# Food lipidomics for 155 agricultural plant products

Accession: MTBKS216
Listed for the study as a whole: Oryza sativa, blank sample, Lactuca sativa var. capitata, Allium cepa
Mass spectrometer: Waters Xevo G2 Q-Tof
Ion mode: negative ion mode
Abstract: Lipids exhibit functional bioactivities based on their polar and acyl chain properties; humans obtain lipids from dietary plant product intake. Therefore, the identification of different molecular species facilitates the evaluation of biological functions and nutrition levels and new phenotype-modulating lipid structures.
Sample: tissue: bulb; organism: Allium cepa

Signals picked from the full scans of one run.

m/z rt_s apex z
124.0533 808 1.9e2 -
203.9395 808 1.8e2 -
168.9047 808 2.5e2 -
174.9561 809 3.0e2 -
106.0377 809 3.4e2 -
184.9128 809 3.0e2 -
276.7407 809 6.1e2 -
136.8675 809 6.1e2 -
178.9749 809 4.6e2 -
234.7583 809 4.1e2 -
142.8821 809 3.7e2 -
341.0571 809 2.3e2 -
322.7128 809 3.1e2 -
295.0487 810 2.2e2 -
123.0549 810 4.3e2 -
174.9562 811 3.8e2 -
123.9021 811 2.2e2 -
160.8397 811 3.3e2 -
168.9073 812 1.9e2 -
219.8468 812 4.2e2 -
228.9781 812 3.6e2 -
106.0415 812 3.4e2 -
162.8379 812 6.5e2 -
232.7651 812 6.1e2 -
274.7463 812 3.9e2 -
278.7405 813 4.5e2 -
184.9174 813 2.9e2 -
168.9028 813 2.0e2 -
109.0422 814 6.2e2 -
134.0385 814 2.0e2 -
228.9784 814 2.2e2 -
206.9769 815 3.1e2 -
187.8574 815 3.2e2 -
123.0561 815 2.7e2 -
223.8024 815 2.5e2 -
136.8640 815 5.8e2 -
252.9934 816 2.7e2 -
299.0029 816 2.7e2 -
178.9769 816 5.2e2 -
691.4361 816 2.3e2 -
174.9521 816 2.2e2 -
187.8625 816 2.9e2 -
199.8076 816 2.8e2 -
146.9382 816 1.9e2 -
180.8408 817 6.8e2 -
669.4464 817 2.9e2 -
341.0526 817 2.2e2 -
106.0430 817 3.3e2 -
228.9784 817 4.9e2 -
210.8971 817 3.1e2 -
278.7415 817 2.8e2 -
123.8996 817 1.9e2 -
320.7115 818 2.2e2 -
232.7641 819 6.1e2 -
174.9575 819 2.4e2 -
195.8094 819 2.3e2 -
219.8450 819 6.4e2 -
174.9550 819 3.6e2 -
162.8390 819 3.4e2 -
166.9048 819 2.2e2 -
276.7332 820 2.0e2 -
278.7373 820 2.4e2 -
230.7662 820 3.3e2 -
206.9728 821 2.4e2 -
670.4704 821 2.0e2 -
252.9939 821 3.7e2 -
197.8082 821 2.2e2 -
144.8855 822 3.3e2 -
320.7198 822 2.9e2 -
184.9155 822 2.4e2 -
210.8935 822 2.2e2 -
669.4558 822 4.3e2 -
276.7371 822 5.0e2 -
123.0546 822 3.3e2 -
162.8367 822 3.1e2 -
320.7126 822 2.2e2 -
178.9766 823 2.7e2 -
228.9801 823 2.8e2 -
221.8418 823 2.7e2 -
160.8469 823 2.6e2 -
324.7203 823 1.9e2 -
187.8615 824 2.6e2 -
123.0580 824 4.2e2 -
206.9737 824 3.6e2 -
278.7407 824 3.0e2 -
166.9089 824 2.5e2 -
341.0416 824 2.4e2 -
232.7661 824 5.2e2 -
168.9073 824 2.7e2 -
252.9992 825 2.6e2 -
162.8373 825 3.2e2 -
276.7464 825 5.1e2 -
341.0508 826 3.3e2 -
136.8665 826 3.1e2 -
669.4485 826 2.9e2 -
203.9407 826 2.6e2 -
320.7195 826 3.3e2 -
144.8801 826 2.5e2 -
228.9868 826 2.3e2 -
280.7313 827 3.3e2 -
137.0078 827 2.2e2 -
195.8147 827 3.4e2 -
142.8842 827 2.7e2 -
324.7179 827 2.6e2 -
166.9057 828 3.6e2 -
174.9516 828 2.9e2 -
671.4819 828 2.8e2 -
278.7379 828 2.3e2 -
178.9761 828 4.4e2 -
162.8409 829 2.4e2 -
123.0546 829 1.8e2 -
187.8587 830 5.9e2 -
322.7149 830 4.1e2 -
341.0449 830 4.0e2 -
174.9557 830 3.9e2 -
146.9643 830 2.2e2 -
230.7670 830 3.3e2 -
182.9583 830 1.8e2 -
136.8621 830 5.2e2 -
221.8430 830 4.6e2 -
252.9982 831 1.9e2 -
260.9327 831 2.9e2 -
232.7627 831 4.7e2 -
320.7191 831 3.5e2 -
178.9791 831 2.4e2 -
142.8832 832 2.7e2 -
303.9348 832 2.1e2 -
160.8437 832 4.3e2 -
256.9578 832 2.9e2 -
693.4473 832 2.7e2 -
178.9737 833 6.1e2 -
219.8452 834 6.1e2 -
320.7136 834 2.7e2 -
106.0419 834 3.6e2 -
280.7393 834 3.4e2 -
232.7573 834 5.1e2 -
184.9194 834 1.9e2 -
228.9782 835 2.6e2 -
276.7352 835 3.9e2 -
166.9126 835 2.2e2 -
197.8100 835 3.0e2 -
136.8652 835 6.4e2 -
137.0121 836 2.9e2 -
197.8057 837 4.7e2 -
162.8380 837 2.9e2 -
205.9363 837 2.5e2 -
168.9055 837 2.4e2 -
276.7442 838 3.2e2 -
160.8407 838 4.5e2 -
150.0646 838 3.3e2 -
195.8135 838 2.9e2 -
142.8806 838 2.4e2 -
166.9042 838 3.0e2 -
206.9682 839 2.9e2 -
230.7669 839 2.5e2 -
299.0058 839 3.2e2 -
189.8575 839 3.7e2 -
295.0450 839 2.0e2 -
318.7249 839 4.6e2 -
187.8610 839 3.0e2 -
221.8447 839 2.2e2 -
320.7141 840 3.4e2 -
670.4598 840 2.1e2 -
160.8440 840 2.4e2 -
691.4310 840 1.9e2 -
137.0084 841 2.2e2 -
178.9762 841 5.5e2 -
278.7386 841 3.8e2 -
184.9185 841 3.4e2 -
197.8036 841 4.5e2 -
162.8347 841 4.0e2 -
106.0395 841 2.2e2 -
166.9079 841 1.9e2 -
210.9464 842 6.2e2 -
206.9699 842 4.1e2 -
669.4498 842 3.9e2 -
256.9477 842 3.9e2 -
102.9450 842 2.8e2 -
230.7620 842 2.0e2 -
232.7597 843 3.6e2 -
160.8421 843 3.3e2 -
341.0439 843 2.9e2 -
136.8561 843 3.0e2 -
130.0415 843 2.4e2 -
228.9744 843 2.0e2 -
136.8606 844 4.6e2 -
137.0091 844 3.0e2 -
184.9518 844 1.9e2 -
160.8346 844 2.9e2 -
166.9037 844 2.7e2 -
174.9587 844 2.0e2 -
144.8811 845 3.6e2 -
141.8683 845 2.4e2 -
219.8447 845 3.3e2 -
221.8401 845 3.1e2 -
160.8404 845 2.6e2 -
276.7372 846 2.6e2 -
189.8587 846 2.9e2 -
234.7582 847 3.9e2 -
197.8079 847 2.8e2 -
